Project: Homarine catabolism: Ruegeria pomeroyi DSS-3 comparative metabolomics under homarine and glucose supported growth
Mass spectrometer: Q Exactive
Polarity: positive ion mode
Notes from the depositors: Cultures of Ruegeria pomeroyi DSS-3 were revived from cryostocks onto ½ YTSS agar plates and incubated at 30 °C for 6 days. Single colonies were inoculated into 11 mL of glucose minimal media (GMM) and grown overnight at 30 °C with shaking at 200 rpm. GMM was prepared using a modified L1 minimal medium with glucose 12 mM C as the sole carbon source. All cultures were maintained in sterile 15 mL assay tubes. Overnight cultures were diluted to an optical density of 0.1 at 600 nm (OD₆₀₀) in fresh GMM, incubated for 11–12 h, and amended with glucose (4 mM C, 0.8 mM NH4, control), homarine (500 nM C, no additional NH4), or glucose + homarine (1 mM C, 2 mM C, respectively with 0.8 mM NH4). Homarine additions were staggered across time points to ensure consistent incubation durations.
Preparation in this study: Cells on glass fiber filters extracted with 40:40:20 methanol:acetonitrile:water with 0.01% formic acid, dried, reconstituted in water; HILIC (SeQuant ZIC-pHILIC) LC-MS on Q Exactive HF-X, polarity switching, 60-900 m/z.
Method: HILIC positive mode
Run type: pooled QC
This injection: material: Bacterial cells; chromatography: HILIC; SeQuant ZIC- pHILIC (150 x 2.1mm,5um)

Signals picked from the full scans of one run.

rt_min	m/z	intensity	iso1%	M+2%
15.40	113.071	1.3e5	-	-
15.40	127.087	1.1e5	-	-
15.40	99.056	1.1e5	-	-
15.40	129.102	1.1e5	-	-
15.40	73.077	1.0e5	-	-
15.40	99.092	1.0e5	-	-
15.40	102.066	1.0e5	-	-
15.40	76.076	1.0e5	-	-
15.40	88.076	9.6e4	-	-
15.40	131.081	9.0e4	-	-
15.40	136.062	8.8e4	-	-
15.40	140.082	7.9e4	-	-
15.40	90.092	7.4e4	-	-
15.40	112.087	7.3e4	-	-
15.40	89.035	7.3e4	-	-
15.40	100.051	7.0e4	-	-
15.40	113.107	6.8e4	-	-
15.40	124.087	6.7e4	-	-
15.40	109.076	6.5e4	-	-
15.40	114.066	6.1e4	-	-
15.40	146.093	6.1e4	-	-
15.40	126.066	5.8e4	-	-
15.40	129.066	5.6e4	-	-
15.40	161.092	5.5e4	-	-
15.40	112.051	5.4e4	-	-
15.40	119.082	5.4e4	-	-
15.40	111.056	5.3e4	-	-
15.40	125.071	5.1e4	-	-
15.40	91.051	5.1e4	-	-
15.40	147.076	5.1e4	-	-
15.40	122.071	4.8e4	-	-
15.40	84.045	4.6e4	-	-
15.40	156.991	3.5e4	-	-
15.40	132.077	3.3e4	-	-
15.40	138.066	3.0e4	-	-
15.40	127.050	3.0e4	-	-
15.40	92.071	2.9e4	-	-
15.40	157.097	2.8e4	-	-
15.40	150.102	2.6e4	-	-
15.40	115.050	2.6e4	-	-
15.40	257.932	2.4e4	-	-
15.40	90.055	2.2e4	-	-
15.40	125.107	2.2e4	-	-
15.40	133.061	2.2e4	-	-
15.40	144.065	2.0e4	-	-
15.40	170.129	2.0e4	-	-
15.43	100.076	7.8e4	-	-
15.44	60.058	4.4e4	-	-
15.45	111.069	2.4e4	-	-
15.60	138.091	4.4e4	-	-
15.64	60.058	4.9e4	-	-
15.67	138.091	4.2e4	-	-
15.71	75.056	7.5e4	-	-
15.72	60.058	5.2e4	10	-
15.72	236.072	2.5e4	-	-
15.73	123.055	3.5e4	-	-
15.73	136.062	7.1e4	-	-
15.73	138.091	4.7e4	-	-
15.74	60.058	5.0e4	-	-
15.75	100.076	8.7e4	7	-
15.75	252.045	2.1e4	-	-
15.75	140.959	2.6e4	-	-
15.78	60.058	5.0e4	-	-
15.78	138.091	4.1e4	-	-
15.79	60.058	4.9e4	-	-
15.80	220.925	5.1e4	-	-
15.80	95.050	3.6e4	-	-
15.81	138.091	4.9e4	-	-
15.81	142.948	5.5e4	-	-
15.83	111.069	3.3e4	-	-
15.85	111.069	2.9e4	-	-
15.85	107.967	2.7e4	-	-
15.87	60.058	5.3e4	-	-
15.89	164.126	4.5e4	-	-
15.89	111.069	3.5e4	-	-
15.91	166.135	5.9e4	-	-
15.91	111.068	3.2e4	-	-
15.92	149.112	2.7e4	16	-
15.93	60.058	4.6e4	-	-
15.93	138.091	4.6e4	-	-
15.95	218.936	2.6e4	-	-
15.98	60.058	4.8e4	-	-
15.98	138.091	4.1e4	-	-
16.01	60.058	4.8e4	-	-
16.02	138.091	4.3e4	-	-
16.07	60.058	4.4e4	-	-
16.13	164.930	3.5e4	-	-
16.13	179.112	3.0e4	-	-
16.13	162.110	2.0e4	-	-
16.13	60.058	5.0e4	-	-
16.13	111.069	4.2e4	-	-
16.16	75.100	5.9e4	-	-
16.17	138.091	4.6e4	-	-
16.26	60.058	4.9e4	-	-
16.32	278.903	3.1e4	-	-
16.36	60.058	5.0e4	-	-
16.40	78.956	3.9e4	-	-
16.42	60.058	4.8e4	-	-
16.42	111.069	4.8e4	-	-
16.50	60.058	4.8e4	-	-
